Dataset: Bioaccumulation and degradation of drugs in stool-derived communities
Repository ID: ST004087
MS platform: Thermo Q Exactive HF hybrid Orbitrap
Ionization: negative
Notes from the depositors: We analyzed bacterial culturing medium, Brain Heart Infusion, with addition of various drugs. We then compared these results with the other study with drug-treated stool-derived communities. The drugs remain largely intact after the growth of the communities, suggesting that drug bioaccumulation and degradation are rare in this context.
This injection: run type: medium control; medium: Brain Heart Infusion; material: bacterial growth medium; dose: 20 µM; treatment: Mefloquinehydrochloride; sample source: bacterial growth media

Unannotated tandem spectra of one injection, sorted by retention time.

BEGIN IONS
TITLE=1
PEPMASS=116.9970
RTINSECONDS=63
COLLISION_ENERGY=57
73.0286 100
99.0079 10
END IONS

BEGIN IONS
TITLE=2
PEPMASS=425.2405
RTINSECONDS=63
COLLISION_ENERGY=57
425.2402 100
213.1237 31
169.1343 23
402.6596 15
END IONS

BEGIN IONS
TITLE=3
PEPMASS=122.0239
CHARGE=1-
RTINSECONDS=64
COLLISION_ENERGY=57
122.0240 100
50.8205 14
END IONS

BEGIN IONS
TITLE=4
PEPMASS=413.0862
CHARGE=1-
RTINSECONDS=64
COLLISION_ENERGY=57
302.5558 100
206.7566 98
319.2500 82
69.5158 70
116.9836 65
67.6749 65
119.6925 64
END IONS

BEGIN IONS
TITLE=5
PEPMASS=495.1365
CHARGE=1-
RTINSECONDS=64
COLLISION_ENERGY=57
206.7557 100
88.8920 78
122.1408 75
174.9545 74
END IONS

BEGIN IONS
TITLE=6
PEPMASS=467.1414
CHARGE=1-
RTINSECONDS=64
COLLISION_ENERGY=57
89.0233 100
78.4764 29
324.1319 28
60.4823 28
88.5838 25
142.3609 25
56.5943 24
56.5847 24
50.7563 24
98.9630 24
END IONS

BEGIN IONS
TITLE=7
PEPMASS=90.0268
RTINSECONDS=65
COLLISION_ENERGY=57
90.0268 100
54.9469 8
52.7723 6
END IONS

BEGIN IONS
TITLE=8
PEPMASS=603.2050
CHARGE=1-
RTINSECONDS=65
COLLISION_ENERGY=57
225.0871 100
314.9155 31
334.9387 27
56.9100 25
END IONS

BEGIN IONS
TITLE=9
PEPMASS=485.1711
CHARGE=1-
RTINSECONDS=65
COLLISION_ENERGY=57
125.3015 100
57.5227 99
191.4041 97
116.7287 92
END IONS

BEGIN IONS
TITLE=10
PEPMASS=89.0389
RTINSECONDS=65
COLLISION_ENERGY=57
71.0129 100
87.0078 69
64.9166 52
END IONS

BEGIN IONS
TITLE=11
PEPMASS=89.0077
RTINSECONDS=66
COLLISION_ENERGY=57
71.0127 100
87.0079 76
74.0057 74
END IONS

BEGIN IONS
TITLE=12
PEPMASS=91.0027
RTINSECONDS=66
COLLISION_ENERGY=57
56.7624 100
68.2233 83
69.3468 82
END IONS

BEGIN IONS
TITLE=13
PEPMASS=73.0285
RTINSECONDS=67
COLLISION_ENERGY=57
73.0286 100
65.2832 2
END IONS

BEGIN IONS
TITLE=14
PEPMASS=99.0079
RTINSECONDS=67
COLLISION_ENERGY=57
99.0080 100
98.9548 76
97.9305 55
98.9480 48
END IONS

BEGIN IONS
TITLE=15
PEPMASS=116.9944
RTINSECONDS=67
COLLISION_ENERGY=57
73.0286 100
99.0077 10
99.9250 4
END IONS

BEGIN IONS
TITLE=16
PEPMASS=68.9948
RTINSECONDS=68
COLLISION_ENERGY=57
68.9948 100
57.8425 6
END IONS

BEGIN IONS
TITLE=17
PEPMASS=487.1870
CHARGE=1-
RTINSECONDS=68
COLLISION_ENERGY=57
75.8225 100
261.0117 99
448.3329 97
111.0180 94
53.1917 84
79.8134 80
75.8177 79
END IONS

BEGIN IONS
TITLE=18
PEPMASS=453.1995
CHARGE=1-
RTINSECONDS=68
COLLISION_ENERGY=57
227.1028 100
274.6771 66
117.0384 61
194.3962 59
149.4076 58
63.8302 52
65.0766 52
75.6939 48
63.6821 46
END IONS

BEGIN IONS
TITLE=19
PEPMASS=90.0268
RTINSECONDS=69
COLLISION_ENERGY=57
90.0268 100
62.4988 13
79.9636 12
END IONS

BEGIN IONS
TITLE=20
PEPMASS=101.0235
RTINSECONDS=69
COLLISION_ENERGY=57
93.7431 100
END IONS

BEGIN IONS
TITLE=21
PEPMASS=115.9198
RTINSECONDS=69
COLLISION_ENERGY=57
115.9198 100
99.9249 71
55.6415 9
76.6088 9
59.2002 8
END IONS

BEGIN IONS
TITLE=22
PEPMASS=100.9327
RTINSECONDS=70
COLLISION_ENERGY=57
100.9324 100
89.0746 70
81.0338 67
END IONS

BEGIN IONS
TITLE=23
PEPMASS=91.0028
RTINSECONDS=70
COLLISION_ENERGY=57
74.0404 100
81.2700 94
63.6864 94
69.9145 88
50.6348 82
END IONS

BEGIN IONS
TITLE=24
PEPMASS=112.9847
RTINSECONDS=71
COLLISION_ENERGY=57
68.9948 100
112.9844 4
END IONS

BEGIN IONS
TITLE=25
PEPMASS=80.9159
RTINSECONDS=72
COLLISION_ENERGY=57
80.9159 100
70.9663 1
END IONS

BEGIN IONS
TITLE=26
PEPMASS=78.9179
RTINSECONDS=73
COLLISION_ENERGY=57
78.9180 100
63.9439 1
END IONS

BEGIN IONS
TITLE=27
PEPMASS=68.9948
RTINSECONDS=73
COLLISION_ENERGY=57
68.9948 100
59.3498 6
END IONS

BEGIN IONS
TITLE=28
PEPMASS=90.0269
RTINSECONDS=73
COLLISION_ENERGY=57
90.0266 100
90.0088 38
END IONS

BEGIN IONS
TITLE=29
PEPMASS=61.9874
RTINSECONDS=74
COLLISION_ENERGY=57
61.9874 100
END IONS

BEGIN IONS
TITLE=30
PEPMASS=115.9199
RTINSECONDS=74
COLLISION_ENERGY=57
115.9198 100
99.9249 71
68.6030 7
80.6777 7
52.5224 7
END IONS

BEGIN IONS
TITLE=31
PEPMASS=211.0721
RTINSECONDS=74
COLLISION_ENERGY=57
82.9600 100
211.0724 97
167.0823 90
139.0501 62
123.0559 41
193.0608 37
151.0512 35
152.0582 31
80.9159 29
END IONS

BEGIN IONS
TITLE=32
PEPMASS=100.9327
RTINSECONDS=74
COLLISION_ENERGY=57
100.9329 100
56.9623 34
73.8783 32
END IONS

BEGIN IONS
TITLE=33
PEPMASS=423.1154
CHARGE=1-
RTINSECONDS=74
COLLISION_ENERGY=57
80.9158 100
394.1758 54
213.0624 39
137.1171 36
END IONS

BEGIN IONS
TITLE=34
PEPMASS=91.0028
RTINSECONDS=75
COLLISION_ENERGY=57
76.6451 100
62.8409 96
62.6724 95
END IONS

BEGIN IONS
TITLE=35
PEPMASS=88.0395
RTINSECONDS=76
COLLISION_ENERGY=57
88.0394 100
73.9177 12
59.7959 11
52.7948 10
86.1302 10
END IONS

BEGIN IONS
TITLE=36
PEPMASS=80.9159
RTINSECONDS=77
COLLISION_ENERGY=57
80.9159 100
END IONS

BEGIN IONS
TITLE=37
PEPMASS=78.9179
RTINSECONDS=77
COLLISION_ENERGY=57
78.9180 100
END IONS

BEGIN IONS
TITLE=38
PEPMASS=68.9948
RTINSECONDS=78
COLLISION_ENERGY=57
68.9949 100
68.7739 6
END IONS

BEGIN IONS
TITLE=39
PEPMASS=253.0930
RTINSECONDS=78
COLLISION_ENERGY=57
80.9160 100
172.9907 31
78.9178 19
154.9798 11
100.9058 10
212.7641 10
88.9176 8
END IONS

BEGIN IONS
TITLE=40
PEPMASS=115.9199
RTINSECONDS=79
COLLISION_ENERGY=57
115.9198 100
99.9249 73
99.7330 9
51.2114 7
END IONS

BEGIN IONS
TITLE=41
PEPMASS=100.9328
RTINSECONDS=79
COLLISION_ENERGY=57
100.9329 100
93.6029 67
61.7125 62
98.3927 53
59.1296 50
62.0993 50
71.7900 50
81.6910 49
53.8119 45
END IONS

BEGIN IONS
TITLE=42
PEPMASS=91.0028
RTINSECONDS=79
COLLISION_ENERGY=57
69.2105 100
50.6576 93
END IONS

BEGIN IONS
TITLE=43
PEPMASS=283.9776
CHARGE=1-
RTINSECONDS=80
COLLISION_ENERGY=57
78.9180 100
80.9158 15
204.7901 13
269.2820 6
258.9625 5
66.0817 5
END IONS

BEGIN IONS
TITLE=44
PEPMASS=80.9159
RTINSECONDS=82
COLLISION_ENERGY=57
80.9160 100
END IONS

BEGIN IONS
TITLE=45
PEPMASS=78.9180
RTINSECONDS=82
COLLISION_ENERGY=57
78.9180 100
END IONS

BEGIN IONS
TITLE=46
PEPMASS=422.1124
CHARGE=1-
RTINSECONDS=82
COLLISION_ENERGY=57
80.9160 100
340.1884 21
160.8158 15
83.9149 15
END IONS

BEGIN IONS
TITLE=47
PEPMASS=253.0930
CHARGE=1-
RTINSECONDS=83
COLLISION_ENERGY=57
80.9159 100
172.9904 89
78.9179 50
154.9799 35
155.8392 32
148.9447 26
END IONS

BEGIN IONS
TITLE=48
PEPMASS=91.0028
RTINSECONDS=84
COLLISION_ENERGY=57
68.6697 100
59.1032 95
END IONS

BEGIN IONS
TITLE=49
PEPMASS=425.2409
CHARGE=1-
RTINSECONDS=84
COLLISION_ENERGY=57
425.2427 100
81.6076 17
229.1764 16
83.1425 16
END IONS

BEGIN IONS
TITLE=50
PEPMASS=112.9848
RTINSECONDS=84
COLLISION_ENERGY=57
68.9948 100
112.9848 3
END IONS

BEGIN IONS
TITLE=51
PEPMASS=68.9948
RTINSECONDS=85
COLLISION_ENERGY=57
68.9948 100
65.1208 6
END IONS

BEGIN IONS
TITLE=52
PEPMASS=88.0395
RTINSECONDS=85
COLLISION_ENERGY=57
88.0395 100
53.4572 13
END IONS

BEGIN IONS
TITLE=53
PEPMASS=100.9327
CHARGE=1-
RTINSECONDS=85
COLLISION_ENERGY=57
100.9324 100
67.7588 85
53.5752 69
54.5096 68
55.6539 67
63.7215 66
END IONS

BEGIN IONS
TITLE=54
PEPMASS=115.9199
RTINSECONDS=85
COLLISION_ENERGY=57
115.9199 100
99.9250 90
73.0112 7
54.9495 7
END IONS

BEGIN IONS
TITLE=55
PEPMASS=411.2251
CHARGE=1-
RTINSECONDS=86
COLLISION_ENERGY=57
411.2250 100
385.2928 63
263.9385 60
74.9382 46
END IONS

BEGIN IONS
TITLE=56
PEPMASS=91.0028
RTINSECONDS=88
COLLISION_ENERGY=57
62.6005 100
73.0144 97
58.2302 96
85.3283 92
END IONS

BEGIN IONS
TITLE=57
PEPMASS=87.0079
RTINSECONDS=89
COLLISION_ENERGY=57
87.0079 100
51.9227 13
END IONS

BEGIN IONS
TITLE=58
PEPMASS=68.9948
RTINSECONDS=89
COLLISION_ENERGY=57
68.9948 100
63.4488 4
63.4834 3
END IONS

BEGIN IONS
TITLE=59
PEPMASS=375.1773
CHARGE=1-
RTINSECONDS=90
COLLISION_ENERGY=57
274.8865 100
134.8956 94
146.9541 83
251.8118 75
END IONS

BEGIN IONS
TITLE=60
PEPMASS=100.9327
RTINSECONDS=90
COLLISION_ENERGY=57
56.9101 100
END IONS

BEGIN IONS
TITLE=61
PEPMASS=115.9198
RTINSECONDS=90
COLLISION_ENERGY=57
115.9199 100
99.9250 69
62.6609 11
53.1071 10
99.4198 10
81.4684 10
63.4451 8
67.7820 8
END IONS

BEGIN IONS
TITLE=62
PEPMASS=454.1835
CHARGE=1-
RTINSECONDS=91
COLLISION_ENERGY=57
167.1797 100
65.3952 92
229.8710 89
119.4945 89
89.7349 88
80.9670 87
END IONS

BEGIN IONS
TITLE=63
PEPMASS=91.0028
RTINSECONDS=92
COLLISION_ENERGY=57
69.1427 100
62.8472 86
64.9380 84
END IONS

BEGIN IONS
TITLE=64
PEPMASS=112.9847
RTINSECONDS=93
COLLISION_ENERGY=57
68.9948 100
112.9851 3
END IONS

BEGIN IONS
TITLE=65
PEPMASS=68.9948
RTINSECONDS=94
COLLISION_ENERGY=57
68.9948 100
END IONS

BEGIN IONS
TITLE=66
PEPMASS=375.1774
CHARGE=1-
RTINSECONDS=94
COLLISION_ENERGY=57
241.1183 100
133.0497 75
63.4571 35
273.1989 33
79.3228 31
93.6058 31
60.5159 31
88.5945 29
81.3189 29
59.7426 28
END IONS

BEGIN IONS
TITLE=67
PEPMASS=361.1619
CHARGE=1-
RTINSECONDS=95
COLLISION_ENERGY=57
241.1190 100
92.0139 82
330.8565 78
166.9119 72
256.7622 66
50.0099 63
63.9586 61
END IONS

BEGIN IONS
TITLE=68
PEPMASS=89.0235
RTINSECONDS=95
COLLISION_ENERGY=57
89.0235 100
71.4003 6
END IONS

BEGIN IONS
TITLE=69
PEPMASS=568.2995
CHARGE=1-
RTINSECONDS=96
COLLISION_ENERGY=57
326.1693 100
51.5017 47
85.7565 45
133.5706 43
55.6031 40
END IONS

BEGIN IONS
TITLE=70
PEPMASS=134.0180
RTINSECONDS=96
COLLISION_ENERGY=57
107.0355 100
92.0245 32
65.0136 10
END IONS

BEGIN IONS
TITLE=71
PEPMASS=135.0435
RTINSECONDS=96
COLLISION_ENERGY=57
108.0387 100
107.0356 31
93.0276 27
108.0319 24
92.0244 22
66.0166 9
93.0217 7
65.0134 6
92.9117 4
END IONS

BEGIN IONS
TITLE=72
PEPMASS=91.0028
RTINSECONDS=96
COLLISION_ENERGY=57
75.1467 100
59.7241 95
END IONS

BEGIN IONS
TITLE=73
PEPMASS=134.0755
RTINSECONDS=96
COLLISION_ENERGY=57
107.0354 100
92.0245 34
65.0136 9
134.0785 5
68.0244 3
END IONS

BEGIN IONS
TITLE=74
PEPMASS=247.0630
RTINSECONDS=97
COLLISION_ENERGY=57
247.0624 100
83.0129 79
145.0305 16
63.0688 8
75.0541 7
END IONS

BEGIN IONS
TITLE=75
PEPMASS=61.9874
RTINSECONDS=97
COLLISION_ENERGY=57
61.9874 100
55.7806 2
END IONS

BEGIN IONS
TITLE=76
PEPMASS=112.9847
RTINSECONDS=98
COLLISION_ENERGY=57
68.9948 100
112.9845 4
END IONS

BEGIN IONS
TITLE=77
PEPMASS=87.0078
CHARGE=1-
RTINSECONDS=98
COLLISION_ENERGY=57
87.0079 100
68.5672 11
END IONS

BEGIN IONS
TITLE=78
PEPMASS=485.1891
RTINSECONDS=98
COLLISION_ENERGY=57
241.1189 100
197.1288 57
418.4925 16
464.7290 16
165.9617 15
74.0310 15
72.0134 14
END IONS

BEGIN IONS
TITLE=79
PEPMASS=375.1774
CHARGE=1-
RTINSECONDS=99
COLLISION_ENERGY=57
241.1193 100
133.0499 96
320.1899 46
265.9735 43
319.3520 42
141.0592 39
56.0668 36
END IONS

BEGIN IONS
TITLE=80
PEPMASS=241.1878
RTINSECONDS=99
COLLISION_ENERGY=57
197.1291 100
82.0289 35
141.1026 27
130.0865 13
112.0396 9
70.0290 8
127.0502 5
84.0443 5
241.1903 3
169.1340 3
END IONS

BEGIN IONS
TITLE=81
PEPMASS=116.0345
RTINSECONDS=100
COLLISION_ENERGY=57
116.0339 100
99.9247 81
88.0398 32
109.8554 20
END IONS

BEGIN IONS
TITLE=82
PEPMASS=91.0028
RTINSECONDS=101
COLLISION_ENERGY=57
58.9715 100
51.7801 94
51.9657 92
84.0106 92
END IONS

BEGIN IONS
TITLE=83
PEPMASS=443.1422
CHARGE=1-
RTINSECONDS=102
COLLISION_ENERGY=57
199.0723 100
155.0814 17
139.0508 14
289.0511 11
END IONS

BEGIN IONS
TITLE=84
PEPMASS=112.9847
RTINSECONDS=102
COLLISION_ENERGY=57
68.9948 100
112.9846 3
END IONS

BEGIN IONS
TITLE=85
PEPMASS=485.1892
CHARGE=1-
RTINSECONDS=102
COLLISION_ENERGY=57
241.1190 100
197.1287 36
82.0287 19
141.1020 10
392.7816 8
116.0921 8
167.1238 7
214.0377 7
END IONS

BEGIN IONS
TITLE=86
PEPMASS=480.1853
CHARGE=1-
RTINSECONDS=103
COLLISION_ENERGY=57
213.0879 100
169.0975 29
392.8082 18
318.0624 17
315.0934 17
86.0298 15
218.9587 14
262.9312 14
END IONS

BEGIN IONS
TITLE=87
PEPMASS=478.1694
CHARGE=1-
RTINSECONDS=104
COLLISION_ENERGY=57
211.0721 100
167.0819 23
53.4599 8
327.5676 7
87.7058 7
102.3131 6
END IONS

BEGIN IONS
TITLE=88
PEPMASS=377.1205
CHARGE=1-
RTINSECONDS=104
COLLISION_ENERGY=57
133.0501 100
244.4483 15
65.2843 15
51.6010 14
207.7529 14
156.8083 14
189.4857 14
54.4664 12
END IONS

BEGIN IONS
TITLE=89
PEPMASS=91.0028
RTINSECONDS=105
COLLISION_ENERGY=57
59.3290 100
79.0033 84
76.6016 82
END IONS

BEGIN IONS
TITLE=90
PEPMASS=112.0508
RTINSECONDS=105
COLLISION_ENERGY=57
112.0508 100
81.3180 2
69.5263 2
END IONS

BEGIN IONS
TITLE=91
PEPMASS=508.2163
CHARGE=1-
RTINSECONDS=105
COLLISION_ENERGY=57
241.1195 100
152.1317 77
64.0219 68
204.0265 64
376.4102 63
338.1540 60
291.7077 59
311.1805 59
60.9576 54
END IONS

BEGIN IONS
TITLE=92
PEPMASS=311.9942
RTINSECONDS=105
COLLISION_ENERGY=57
134.0465 100
107.0352 9
125.7517 6
224.3254 6
110.4894 6
104.9364 6
54.3736 5
77.3623 5
179.4497 5
176.5966 5
END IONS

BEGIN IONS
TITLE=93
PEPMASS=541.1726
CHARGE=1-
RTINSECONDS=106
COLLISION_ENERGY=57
134.0465 100
541.1663 56
81.9436 33
517.0988 33
END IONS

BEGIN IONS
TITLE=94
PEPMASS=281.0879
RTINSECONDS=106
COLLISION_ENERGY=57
235.0825 100
213.0893 83
107.9125 56
80.9643 52
END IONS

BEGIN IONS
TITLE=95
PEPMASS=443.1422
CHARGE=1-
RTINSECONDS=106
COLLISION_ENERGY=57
199.0723 100
61.3661 51
122.7041 49
216.3356 45
191.1341 43
63.7246 43
65.1855 42
282.2103 42
58.4546 41
51.8209 39
END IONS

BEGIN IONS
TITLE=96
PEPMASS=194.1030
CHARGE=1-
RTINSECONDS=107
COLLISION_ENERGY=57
121.1888 100
184.1785 94
77.6427 89
55.5195 79
66.0402 74
END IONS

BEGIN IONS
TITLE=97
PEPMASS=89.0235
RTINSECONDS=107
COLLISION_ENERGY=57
89.0236 100
53.3871 11
84.1216 10
60.9900 9
51.6714 9
END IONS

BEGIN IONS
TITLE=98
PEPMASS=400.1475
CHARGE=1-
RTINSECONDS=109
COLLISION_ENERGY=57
133.0500 100
370.3754 25
314.2252 25
202.1465 22
END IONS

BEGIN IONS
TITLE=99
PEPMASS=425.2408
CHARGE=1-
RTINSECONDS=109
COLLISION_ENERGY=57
425.2393 100
52.4871 30
80.0496 29
342.6115 28
277.5804 25
76.8797 25
56.7243 25
END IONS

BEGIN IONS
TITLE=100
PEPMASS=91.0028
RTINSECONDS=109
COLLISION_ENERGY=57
74.3878 100
END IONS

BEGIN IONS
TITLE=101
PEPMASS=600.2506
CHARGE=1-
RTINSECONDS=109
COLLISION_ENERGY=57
50.6429 100
290.8345 96
120.1991 92
82.5880 91
93.3833 90
278.5114 87
236.1530 86
END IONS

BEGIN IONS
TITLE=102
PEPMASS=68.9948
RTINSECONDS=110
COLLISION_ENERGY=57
68.9948 100
60.2094 6
END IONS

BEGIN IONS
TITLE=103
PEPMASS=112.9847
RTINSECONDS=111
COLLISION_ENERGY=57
68.9948 100
112.9850 4
END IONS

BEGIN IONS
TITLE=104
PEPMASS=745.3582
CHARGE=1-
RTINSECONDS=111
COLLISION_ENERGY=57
745.3580 100
272.2326 97
61.0764 75
108.9369 72
END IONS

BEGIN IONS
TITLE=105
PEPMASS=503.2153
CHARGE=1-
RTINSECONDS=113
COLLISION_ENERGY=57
275.1031 100
358.7316 31
313.3540 30
68.0362 26
END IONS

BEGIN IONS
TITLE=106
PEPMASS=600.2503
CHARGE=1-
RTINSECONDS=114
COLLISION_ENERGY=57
600.2490 100
51.9105 38
510.0747 37
64.0241 37
219.2196 36
352.4263 35
END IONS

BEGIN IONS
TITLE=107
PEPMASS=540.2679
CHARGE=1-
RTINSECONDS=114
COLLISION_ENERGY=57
312.1569 100
270.1881 65
113.9350 61
89.9737 60
68.8847 59
END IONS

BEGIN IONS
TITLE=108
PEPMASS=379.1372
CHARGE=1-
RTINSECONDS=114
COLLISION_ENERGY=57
151.0253 100
227.1033 46
108.0196 24
183.1129 17
76.9664 12
359.3045 12
312.1245 11
52.0399 11
192.8221 10
END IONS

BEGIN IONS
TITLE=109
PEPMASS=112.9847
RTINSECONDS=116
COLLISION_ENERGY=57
68.9949 100
END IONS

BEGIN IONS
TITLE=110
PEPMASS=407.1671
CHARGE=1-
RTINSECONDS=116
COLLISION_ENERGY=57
227.1040 100
206.7580 47
247.7444 40
80.9037 37
145.8845 34
93.0090 31
END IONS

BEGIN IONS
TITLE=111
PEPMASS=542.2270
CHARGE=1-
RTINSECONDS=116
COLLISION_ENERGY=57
348.1966 100
75.9772 87
432.9977 84
68.9117 78
END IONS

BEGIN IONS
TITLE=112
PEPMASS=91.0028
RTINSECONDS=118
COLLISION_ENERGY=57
50.6128 100
END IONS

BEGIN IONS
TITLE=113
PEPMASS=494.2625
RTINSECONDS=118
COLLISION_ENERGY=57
494.2581 100
335.1119 19
302.5620 19
87.7343 19
58.7391 18
62.6589 18
60.7109 17
83.1133 16
57.5197 16
END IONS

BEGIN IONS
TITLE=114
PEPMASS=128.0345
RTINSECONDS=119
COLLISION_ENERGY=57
128.0344 100
75.8204 10
END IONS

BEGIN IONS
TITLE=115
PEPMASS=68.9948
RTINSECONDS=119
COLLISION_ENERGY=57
68.9948 100
65.5792 6
61.7235 5
END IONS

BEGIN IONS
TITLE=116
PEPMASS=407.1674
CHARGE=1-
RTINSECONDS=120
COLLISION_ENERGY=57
183.1116 100
253.9099 82
397.3676 73
78.0737 69
END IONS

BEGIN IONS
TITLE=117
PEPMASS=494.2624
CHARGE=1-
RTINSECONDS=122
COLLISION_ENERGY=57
494.2635 100
116.0707 51
83.9031 34
59.0061 31
END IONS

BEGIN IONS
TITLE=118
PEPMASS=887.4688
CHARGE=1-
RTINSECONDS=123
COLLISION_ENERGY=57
822.5454 100
649.7555 95
204.1693 93
807.9006 89
516.1075 88
859.1932 88
864.8904 84
337.7144 83
644.7667 82
137.8268 79
END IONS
